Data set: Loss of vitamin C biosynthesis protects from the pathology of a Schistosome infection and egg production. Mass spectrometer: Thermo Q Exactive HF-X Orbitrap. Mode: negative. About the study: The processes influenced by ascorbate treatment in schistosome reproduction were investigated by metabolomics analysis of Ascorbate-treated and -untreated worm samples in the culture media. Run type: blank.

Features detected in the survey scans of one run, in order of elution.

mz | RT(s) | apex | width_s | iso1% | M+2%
321.211 | 68 | 1.6e6 | 10 | - | -
77.893 | 68 | 1.2e6 | 11 | - | -
235.134 | 69 | 1.6e6 | 12 | - | -
77.825 | 69 | 1.5e6 | 8 | - | -
96.970 | 69 | 1.5e6 | 9 | - | -
423.152 | 69 | 1.5e6 | 8 | - | -
355.285 | 70 | 1.5e6 | 10 | - | -
77.882 | 71 | 1.4e6 | 14 | - | -
299.223 | 72 | 1.6e6 | 15 | - | -
139.040 | 72 | 1.6e6 | 9 | - | -
205.105 | 72 | 1.5e6 | 15 | - | -
153.128 | 72 | 1.5e6 | 7 | - | -
116.934 | 72 | 1.4e6 | 10 | - | -
205.123 | 73 | 1.7e6 | 6 | - | -
325.166 | 73 | 1.6e6 | 7 | - | -
297.207 | 73 | 1.5e6 | 5 | - | -
257.176 | 73 | 1.3e6 | 9 | - | -
327.254 | 74 | 1.3e6 | 8 | - | -
301.166 | 76 | 1.3e6 | 6 | - | -
219.103 | 77 | 1.7e6 | 10 | - | -
231.160 | 77 | 1.7e6 | 5 | - | -
317.161 | 77 | 1.6e6 | 7 | - | -
107.050 | 77 | 1.6e6 | 17 | - | -
259.119 | 77 | 1.6e6 | 6 | - | -
207.166 | 77 | 1.5e6 | 8 | - | -
239.093 | 77 | 1.3e6 | 8 | - | -
341.270 | 77 | 1.3e6 | 5 | - | -
211.098 | 78 | 1.6e6 | 6 | - | -
151.040 | 78 | 1.5e6 | 5 | - | -
209.082 | 78 | 1.3e6 | 5 | - | -
193.050 | 78 | 1.1e6 | 3 | - | -
214.145 | 78 | 9.1e5 | 7 | - | -
177.056 | 78 | 9.0e5 | 3 | - | -
224.166 | 79 | 1.4e6 | 5 | - | -
480.310 | 79 | 1.1e6 | 3 | - | -
101.024 | 79 | 1.0e6 | 22 | - | -
187.061 | 79 | 9.8e5 | 5 | - | -
115.100 | 79 | 9.7e5 | 3 | - | -
172.062 | 79 | 9.7e5 | 3 | - | -
161.082 | 79 | 7.4e5 | 3 | - | -
175.098 | 79 | 7.3e5 | 3 | - | -
183.066 | 79 | 6.2e5 | 5 | - | -
217.119 | 79 | 6.1e5 | 6 | - | -
113.024 | 80 | 1.0e6 | 6 | - | -
169.098 | 81 | 1.5e6 | 12 | - | -
114.056 | 81 | 7.6e5 | 44 | - | -
255.206 | 81 | 4.9e5 | 10 | - | -
135.056 | 81 | 4.0e5 | 6 | - | -
105.960 | 81 | 3.7e5 | 9 | - | -
133.006 | 82 | 7.4e5 | 31 | - | -
179.056 | 82 | 5.5e5 | 18 | - | -
239.077 | 82 | 3.9e5 | 11 | - | -
163.040 | 82 | 2.1e5 | 11 | - | -
129.028 | 82 | 1.4e5 | 7 | - | -
255.307 | 83 | 1.7e6 | 10 | - | -
239.033 | 83 | 1.0e6 | 48 | - | -
88.040 | 83 | 8.2e5 | 35 | - | -
217.003 | 83 | 4.2e5 | 8 | - | -
161.046 | 83 | 2.8e5 | 9 | - | -
138.020 | 85 | 3.3e5 | 18 | - | -
99.011 | 85 | 2.6e5 | 11 | - | -
205.124 | 85 | 2.1e5 | 7 | - | -
140.035 | 85 | 1.6e5 | 33 | - | -
182.010 | 85 | 1.6e5 | 6 | - | -
111.020 | 86 | 3.6e5 | 14 | - | -
135.034 | 86 | 2.6e5 | 7 | - | -
181.009 | 86 | 2.2e5 | 36 | - | -
309.280 | 86 | 1.4e5 | 32 | - | -
125.036 | 86 | 1.3e5 | 14 | - | -
217.062 | 86 | 1.3e5 | 15 | - | -
255.160 | 87 | 9.9e5 | 6 | - | -
283.274 | 87 | 5.7e5 | 20 | - | -
120.038 | 87 | 4.4e5 | 33 | - | -
218.103 | 87 | 3.5e5 | 9 | - | -
178.051 | 87 | 3.3e5 | 11 | - | -
246.981 | 87 | 2.0e5 | 23 | - | -
155.005 | 87 | 1.7e5 | 10 | - | -
156.001 | 87 | 1.7e5 | 8 | - | -
235.134 | 87 | 1.6e5 | 15 | - | -
136.863 | 87 | 1.0e5 | 7 | - | -
135.074 | 88 | 1.3e6 | 11 | - | -
283.174 | 88 | 3.9e5 | 10 | - | -
96.009 | 88 | 2.8e5 | 41 | - | -
109.041 | 88 | 2.1e5 | 13 | - | -
124.040 | 89 | 3.6e5 | 18 | - | -
312.299 | 89 | 1.7e5 | 11 | - | -
135.058 | 89 | 1.6e5 | 17 | - | -
305.161 | 89 | 1.5e5 | 14 | - | -
135.003 | 90 | 3.1e5 | 11 | - | -
127.015 | 90 | 1.6e5 | 13 | - | -
184.062 | 90 | 1.2e5 | 6 | - | -
165.022 | 90 | 9.7e4 | 9 | - | -
136.040 | 91 | 2.2e5 | 13 | - | -
183.066 | 91 | 1.7e5 | 26 | - | -
135.075 | 93 | 1.1e6 | 8 | - | -
256.161 | 93 | 1.8e5 | 26 | - | -
101.042 | 93 | 1.5e5 | 17 | - | -
100.049 | 93 | 1.3e5 | 14 | - | -
309.171 | 93 | 1.0e5 | 10 | - | -
112.004 | 93 | 1.0e5 | 11 | - | -
100.004 | 93 | 9.8e4 | 10 | - | -
208.062 | 93 | 9.6e4 | 14 | - | -
421.942 | 93 | 8.6e4 | 11 | - | -
172.830 | 94 | 5.1e5 | 24 | - | -
136.863 | 94 | 2.3e5 | 6 | - | -
205.214 | 94 | 1.5e5 | 19 | - | -
229.135 | 94 | 1.2e5 | 5 | - | -
286.274 | 94 | 9.9e4 | 10 | - | -
365.342 | 94 | 9.9e4 | 9 | - | -
127.051 | 94 | 9.0e4 | 19 | - | -
172.016 | 94 | 8.5e4 | 8 | - | -
101.080 | 95 | 1.5e5 | 49 | - | -
89.026 | 95 | 1.2e5 | 15 | - | -
123.045 | 95 | 1.1e5 | 27 | - | -
277.145 | 95 | 1.0e5 | 10 | - | -
121.039 | 95 | 9.3e4 | 18 | - | -
210.077 | 95 | 7.9e4 | 10 | - | -
177.056 | 96 | 1.3e5 | 14 | - | -
401.161 | 96 | 1.1e5 | 11 | - | -
70.818 | 96 | 9.8e4 | 18 | - | -
150.002 | 96 | 9.5e4 | 7 | - | -
172.832 | 97 | 1.9e5 | 11 | - | -
72.009 | 97 | 1.6e5 | 14 | - | -
170.833 | 98 | 1.0e6 | 25 | - | -
313.079 | 98 | 1.5e5 | 13 | - | -
255.088 | 98 | 1.4e5 | 15 | - | -
162.056 | 98 | 1.4e5 | 21 | - | -
223.798 | 98 | 1.4e5 | 8 | - | -
182.010 | 98 | 1.3e5 | 13 | - | -
255.158 | 99 | 1.0e6 | 13 | - | -
286.974 | 99 | 8.6e4 | 13 | - | -
158.989 | 101 | 2.0e5 | 72 | - | -
164.072 | 101 | 1.4e5 | 11 | - | -
152.035 | 101 | 1.0e5 | 8 | - | -
193.051 | 101 | 9.8e4 | 14 | - | -
172.062 | 101 | 8.3e4 | 7 | - | -
198.041 | 101 | 7.3e4 | 9 | - | -
255.307 | 102 | 9.4e5 | 6 | - | -
135.048 | 102 | 7.1e5 | 27 | - | -
134.865 | 102 | 3.6e5 | 30 | - | -
134.866 | 102 | 2.4e5 | 23 | - | -
136.863 | 102 | 2.0e5 | 7 | - | -
160.040 | 102 | 6.3e4 | 13 | - | -
133.051 | 102 | 6.1e4 | 7 | - | -
135.074 | 103 | 8.6e5 | 22 | - | -
146.908 | 103 | 1.4e5 | 15 | - | -
112.052 | 103 | 1.4e5 | 11 | - | -
158.082 | 103 | 1.3e5 | 24 | - | -
89.512 | 103 | 8.1e4 | 10 | - | -
386.146 | 103 | 7.5e4 | 10 | - | -
132.868 | 104 | 7.9e5 | 21 | - | -
135.075 | 104 | 7.5e5 | 6 | - | -
283.178 | 104 | 3.3e5 | 31 | - | -
137.035 | 104 | 1.0e5 | 10 | - | -
169.877 | 104 | 9.3e4 | 11 | - | -
242.007 | 104 | 6.0e4 | 10 | - | -
113.024 | 105 | 1.0e6 | 31 | - | -
168.836 | 105 | 6.6e5 | 25 | - | -
207.051 | 105 | 9.5e4 | 9 | - | -
176.093 | 106 | 1.1e5 | 6 | - | -
135.042 | 107 | 5.7e5 | 27 | - | -
135.017 | 109 | 8.3e5 | 25 | - | -
171.831 | 109 | 4.7e5 | 15 | - | -
173.829 | 109 | 3.0e5 | 6 | - | -
302.890 | 109 | 1.4e5 | 18 | - | -
171.832 | 110 | 8.8e5 | 14 | - | -
162.866 | 110 | 4.2e5 | 11 | - | -
116.972 | 110 | 2.7e5 | 24 | - | -
95.025 | 110 | 1.8e5 | 27 | - | -
146.966 | 110 | 1.8e5 | 7 | - | -
286.916 | 110 | 1.7e5 | 21 | - | -
255.258 | 110 | 1.6e5 | 19 | - | -
137.996 | 110 | 1.4e5 | 27 | - | -
162.960 | 110 | 1.3e5 | 9 | - | -
87.060 | 110 | 1.3e5 | 26 | - | -
196.900 | 110 | 9.0e4 | 9 | - | -
158.871 | 111 | 1.6e6 | 28 | - | -
204.913 | 111 | 4.4e5 | 13 | - | -
196.065 | 111 | 3.6e5 | 11 | - | -
204.971 | 111 | 2.8e5 | 16 | - | -
192.958 | 111 | 2.6e5 | 27 | - | -
220.945 | 111 | 2.4e5 | 30 | - | -
94.997 | 111 | 1.5e5 | 6 | - | -
244.906 | 111 | 1.5e5 | 7 | - | -
105.019 | 111 | 1.4e5 | 22 | - | -
255.227 | 112 | 9.4e5 | 16 | - | -
255.226 | 112 | 8.6e5 | 19 | - | -
160.869 | 112 | 4.5e5 | 11 | - | -
248.057 | 112 | 3.9e5 | 10 | - | -
96.977 | 112 | 3.4e5 | 10 | - | -
163.061 | 112 | 3.1e5 | 19 | - | -
123.012 | 112 | 2.8e5 | 14 | - | -
144.992 | 112 | 2.0e5 | 22 | - | -
255.210 | 112 | 1.9e5 | 16 | - | -
224.013 | 112 | 1.8e5 | 10 | - | -
229.135 | 112 | 1.7e5 | 15 | - | -
135.036 | 112 | 1.6e5 | 10 | - | -
270.943 | 112 | 1.5e5 | 17 | - | -
421.155 | 112 | 1.5e5 | 5 | - | -
90.986 | 113 | 3.3e5 | 17 | - | -
129.039 | 113 | 3.3e5 | 19 | - | -
96.970 | 113 | 3.3e5 | 14 | - | -
355.168 | 113 | 2.6e5 | 14 | - | -
254.961 | 113 | 2.1e5 | 16 | - | -
188.939 | 113 | 1.6e5 | 11 | - | -
313.079 | 113 | 1.4e5 | 7 | - | -
147.030 | 113 | 1.0e5 | 17 | - | -
255.159 | 114 | 9.4e5 | 25 | - | -
135.048 | 114 | 7.1e5 | 19 | - | -
79.957 | 114 | 5.7e5 | 19 | - | -
158.912 | 114 | 4.8e5 | 23 | - | -
299.027 | 114 | 4.1e5 | 18 | - | -
134.973 | 114 | 3.9e5 | 16 | - | -
174.955 | 114 | 3.4e5 | 7 | - | -
179.011 | 114 | 2.6e5 | 15 | - | -
135.041 | 114 | 2.6e5 | 22 | - | -
220.887 | 114 | 2.4e5 | 30 | - | -
233.104 | 114 | 2.2e5 | 31 | - | -
218.986 | 114 | 2.0e5 | 11 | - | -
206.047 | 114 | 1.9e5 | 6 | - | -
144.975 | 114 | 1.5e5 | 13 | - | -
199.061 | 114 | 1.5e5 | 7 | - | -
213.113 | 114 | 1.4e5 | 9 | - | -
77.970 | 114 | 1.3e5 | 22 | - | -
198.966 | 114 | 1.2e5 | 9 | - | -
255.262 | 114 | 1.2e5 | 18 | - | -
189.053 | 114 | 1.2e5 | 8 | - | -
391.005 | 114 | 1.1e5 | 7 | - | -
80.012 | 114 | 1.1e5 | 8 | - | -
154.947 | 115 | 1.1e6 | 17 | - | -
169.017 | 115 | 5.8e5 | 32 | - | -
240.970 | 115 | 5.3e5 | 27 | - | -
213.038 | 115 | 3.3e5 | 39 | - | -
385.178 | 115 | 3.1e5 | 23 | - | -
375.031 | 115 | 2.4e5 | 15 | - | -
217.119 | 115 | 2.3e5 | 20 | - | -
333.092 | 115 | 2.1e5 | 23 | - | -
255.248 | 115 | 1.7e5 | 30 | - | -
203.104 | 115 | 1.6e5 | 10 | - | -
203.002 | 115 | 1.6e5 | 14 | - | -
255.087 | 115 | 1.5e5 | 13 | - | -
135.056 | 115 | 1.3e5 | 9 | - | -
157.126 | 115 | 1.3e5 | 11 | - | -
155.947 | 115 | 1.2e5 | 9 | - | -
214.939 | 115 | 1.2e5 | 9 | - | -
149.001 | 116 | 1.5e6 | 20 | - | -
95.980 | 116 | 8.8e5 | 19 | - | -
185.028 | 116 | 8.4e5 | 16 | - | -
186.974 | 116 | 7.5e5 | 14 | - | -
160.868 | 116 | 6.9e5 | 22 | - | -
352.225 | 116 | 4.4e5 | 46 | - | -
232.979 | 116 | 4.2e5 | 9 | - | -
105.936 | 116 | 4.0e5 | 20 | - | -
167.020 | 116 | 3.3e5 | 16 | - | -
138.987 | 116 | 3.3e5 | 18 | - | -
110.993 | 116 | 2.4e5 | 18 | - | -
272.098 | 116 | 1.9e5 | 39 | - | -
327.191 | 116 | 1.8e5 | 16 | - | -
120.996 | 116 | 1.6e5 | 14 | - | -
198.054 | 116 | 1.4e5 | 24 | - | -
323.169 | 116 | 1.4e5 | 16 | - | -
155.037 | 116 | 1.3e5 | 13 | - | -
165.056 | 116 | 1.1e5 | 16 | - | -
111.937 | 116 | 1.1e5 | 15 | - | -
255.227 | 118 | 1.2e6 | 5 | - | -
176.984 | 118 | 9.8e5 | 17 | - | -
75.009 | 118 | 5.4e5 | 52 | - | -
173.957 | 118 | 4.4e5 | 15 | - | -
139.938 | 118 | 4.3e5 | 47 | - | -
196.025 | 118 | 4.2e5 | 14 | - | -
109.996 | 118 | 3.3e5 | 15 | - | -
256.989 | 118 | 3.3e5 | 19 | - | -
109.942 | 118 | 3.0e5 | 43 | - | -
246.057 | 118 | 3.0e5 | 13 | - | -
116.035 | 118 | 2.9e5 | 50 | - | -
157.989 | 118 | 2.6e5 | 16 | - | -
295.226 | 118 | 2.6e5 | 22 | - | -
227.104 | 118 | 2.3e5 | 14 | - | -
244.965 | 118 | 2.2e5 | 41 | - | -
380.256 | 118 | 2.0e5 | 11 | - | -
255.218 | 118 | 1.9e5 | 33 | - | -
210.914 | 118 | 1.9e5 | 8 | - | -
217.108 | 118 | 1.8e5 | 17 | - | -
194.940 | 118 | 1.8e5 | 16 | - | -
309.241 | 118 | 1.8e5 | 9 | - | -
256.161 | 118 | 1.6e5 | 21 | - | -
186.158 | 118 | 1.4e5 | 14 | - | -
217.003 | 118 | 1.3e5 | 14 | - | -
240.205 | 118 | 1.3e5 | 9 | - | -
373.045 | 118 | 1.2e5 | 14 | - | -
157.994 | 118 | 1.1e5 | 18 | - | -
158.046 | 118 | 9.7e4 | 14 | - | -
255.307 | 119 | 8.3e5 | 15 | - | -
373.203 | 119 | 3.4e5 | 13 | - | -
122.022 | 119 | 3.1e5 | 17 | - | -
192.049 | 119 | 2.6e5 | 35 | - | -
109.017 | 119 | 1.0e5 | 11 | - | -
365.267 | 120 | 8.0e5 | 42 | - | -
223.798 | 120 | 3.3e5 | 9 | - | -
136.948 | 120 | 2.7e5 | 42 | - | -
255.197 | 120 | 2.1e5 | 34 | - | -
435.252 | 120 | 2.1e5 | 19 | - | -
96.985 | 120 | 2.1e5 | 24 | - | -
154.966 | 120 | 1.8e5 | 46 | - | -
199.072 | 120 | 1.6e5 | 16 | - | -
119.037 | 120 | 1.6e5 | 20 | - | -
353.342 | 120 | 1.5e5 | 19 | - | -
115.921 | 120 | 1.5e5 | 14 | - | -
149.947 | 120 | 1.4e5 | 24 | - | -
318.242 | 120 | 1.2e5 | 13 | - | -
211.170 | 120 | 1.2e5 | 11 | - | -
342.123 | 120 | 1.2e5 | 9 | - | -
149.009 | 120 | 1.1e5 | 8 | - | -
347.137 | 120 | 1.0e5 | 7 | - | -
237.092 | 121 | 5.1e5 | 27 | - | -
198.955 | 121 | 1.8e5 | 19 | - | -
339.215 | 121 | 1.8e5 | 35 | - | -
255.226 | 122 | 7.7e5 | 24 | - | -
253.015 | 122 | 3.9e5 | 13 | - | -
271.105 | 122 | 3.0e5 | 47 | - | -
99.010 | 122 | 2.1e5 | 14 | - | -
315.064 | 122 | 2.0e5 | 22 | - | -
270.216 | 122 | 2.0e5 | 23 | - | -
367.247 | 122 | 1.9e5 | 9 | - | -
116.072 | 122 | 1.8e5 | 35 | - | -
130.957 | 122 | 1.7e5 | 42 | - | -
95.025 | 122 | 1.6e5 | 5 | - | -
144.067 | 122 | 1.5e5 | 19 | - | -
164.035 | 122 | 1.1e5 | 8 | - | -
96.977 | 123 | 5.7e5 | 13 | - | -
100.946 | 123 | 2.3e5 | 9 | - | -
109.029 | 123 | 1.9e5 | 17 | - | -
354.213 | 123 | 1.8e5 | 6 | - | -
138.941 | 123 | 1.7e5 | 33 | - | -
141.938 | 123 | 1.3e5 | 10 | - | -
236.879 | 124 | 4.7e5 | 11 | - | -
175.038 | 124 | 2.2e5 | 26 | - | -
183.013 | 124 | 1.8e5 | 22 | - | -
98.949 | 126 | 6.3e5 | 9 | - | -
102.020 | 126 | 2.8e5 | 24 | - | -
181.037 | 126 | 2.4e5 | 10 | - | -
339.327 | 126 | 1.9e5 | 41 | - | -
401.234 | 126 | 1.5e5 | 26 | - | -
138.944 | 126 | 1.5e5 | 15 | - | -
184.938 | 126 | 1.2e5 | 13 | - | -
135.074 | 127 | 6.9e5 | 15 | - | -
156.999 | 127 | 4.8e5 | 66 | - | -
157.126 | 127 | 2.0e5 | 10 | - | -
309.054 | 127 | 1.7e5 | 38 | - | -
91.055 | 127 | 1.5e5 | 10 | - | -
156.111 | 127 | 1.5e5 | 6 | - | -
313.192 | 127 | 1.2e5 | 8 | - | -
112.004 | 127 | 1.1e5 | 8 | - | -
243.160 | 127 | 1.0e5 | 8 | - | -
135.016 | 128 | 8.6e5 | 6 | - | -
116.936 | 128 | 3.3e5 | 16 | - | -
157.006 | 128 | 1.8e5 | 20 | - | -
132.923 | 128 | 1.8e5 | 49 | - | -
94.982 | 129 | 4.3e5 | 16 | - | -
225.008 | 129 | 2.2e5 | 36 | - | -
93.035 | 129 | 2.0e5 | 25 | - | -
267.233 | 129 | 1.6e5 | 38 | - | -
294.083 | 129 | 1.5e5 | 24 | - | -
98.956 | 129 | 1.4e5 | 8 | - | -
180.067 | 129 | 1.3e5 | 9 | - | -
240.876 | 129 | 1.2e5 | 15 | - | -
194.989 | 129 | 1.2e5 | 9 | - | -
271.228 | 130 | 6.6e5 | 40 | - | -
248.080 | 130 | 3.8e5 | 24 | - | -
96.977 | 130 | 3.5e5 | 18 | - | -
77.835 | 130 | 1.3e5 | 18 | - | -
172.991 | 131 | 2.8e5 | 28 | - | -
414.271 | 131 | 2.3e5 | 47 | - | -
292.892 | 131 | 1.4e5 | 8 | - | -
166.051 | 131 | 1.4e5 | 8 | - | -
123.928 | 131 | 1.3e5 | 28 | - | -
130.933 | 131 | 1.1e5 | 11 | - | -
72.993 | 132 | 2.6e5 | 40 | - | -
366.271 | 132 | 2.2e5 | 41 | - | -
127.015 | 132 | 2.1e5 | 28 | - | -
209.961 | 132 | 1.8e5 | 10 | - | -
179.035 | 132 | 1.3e5 | 25 | - | -
160.911 | 134 | 5.3e5 | 42 | - | -
344.166 | 134 | 3.1e5 | 34 | - | -
312.731 | 134 | 2.4e5 | 9 | - | -
255.220 | 134 | 1.4e5 | 8 | - | -
305.764 | 134 | 1.4e5 | 7 | - | -
300.494 | 134 | 1.3e5 | 14 | - | -
313.239 | 134 | 1.2e5 | 21 | - | -
447.134 | 135 | 2.4e5 | 49 | - | -
110.941 | 136 | 2.2e5 | 8 | - | -
494.352 | 136 | 1.9e5 | 24 | - | -
157.126 | 136 | 1.9e5 | 15 | - | -
179.092 | 136 | 1.7e5 | 14 | - | -
381.241 | 137 | 3.0e5 | 25 | - | -
297.280 | 137 | 2.5e5 | 48 | - | -
140.986 | 138 | 2.0e5 | 47 | - | -
229.012 | 138 | 1.7e5 | 11 | - | -
181.037 | 138 | 1.2e5 | 14 | - | -
191.056 | 138 | 1.1e5 | 15 | - | -
